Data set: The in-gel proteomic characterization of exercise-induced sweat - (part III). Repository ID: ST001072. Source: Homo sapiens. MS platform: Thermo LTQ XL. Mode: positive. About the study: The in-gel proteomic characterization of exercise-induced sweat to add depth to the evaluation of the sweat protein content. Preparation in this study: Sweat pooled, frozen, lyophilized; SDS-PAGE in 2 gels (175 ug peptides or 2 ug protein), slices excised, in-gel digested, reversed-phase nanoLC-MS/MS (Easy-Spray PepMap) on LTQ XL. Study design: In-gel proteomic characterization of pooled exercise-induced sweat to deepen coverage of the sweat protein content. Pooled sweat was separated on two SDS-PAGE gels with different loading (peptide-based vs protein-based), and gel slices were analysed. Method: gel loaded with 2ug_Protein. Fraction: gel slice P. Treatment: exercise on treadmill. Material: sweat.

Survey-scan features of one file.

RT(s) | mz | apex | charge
1576 | 668.144 | 1.3e4 | -
1582 | 370.103 | 8.2e4 | -
1582 | 738.394 | 7.1e4 | 2
1582 | 401.032 | 1.5e4 | -
1582 | 369.012 | 1.4e4 | -
1590 | 1020.464 | 4.3e4 | 1
1590 | 423.013 | 1.6e4 | -
1590 | 585.749 | 1.4e4 | -
1590 | 693.139 | 9.6e3 | -
1597 | 564.288 | 7.9e4 | 2
1597 | 392.085 | 3.8e4 | -
1604 | 365.148 | 1.6e4 | -
1604 | 497.965 | 8.3e3 | -
1612 | 390.090 | 8.6e3 | -
1620 | 734.385 | 5.3e4 | -
1620 | 601.796 | 1.9e4 | -
1620 | 740.367 | 1.3e4 | -
1620 | 363.053 | 1.2e4 | -
1620 | 372.099 | 1.1e4 | -
1620 | 391.966 | 1.0e4 | -
1620 | 481.938 | 5.7e3 | -
1627 | 369.984 | 4.6e4 | -
1627 | 600.333 | 1.6e4 | -
1627 | 371.980 | 1.0e4 | -
1627 | 369.121 | 8.6e3 | -
1627 | 350.118 | 5.0e3 | -
1634 | 824.431 | 6.6e4 | -
1634 | 665.870 | 5.8e4 | -
1634 | 769.873 | 4.9e4 | -
1634 | 588.628 | 2.4e4 | -
1634 | 1077.559 | 1.7e4 | -
1634 | 717.099 | 7.6e3 | -
1642 | 356.068 | 2.1e4 | -
1642 | 370.004 | 2.0e4 | -
1642 | 489.054 | 8.9e3 | -
1650 | 568.320 | 2.7e4 | -
1650 | 387.052 | 1.6e4 | -
1650 | 550.307 | 1.6e4 | -
1650 | 361.024 | 1.0e4 | -
1658 | 409.034 | 3.4e4 | -
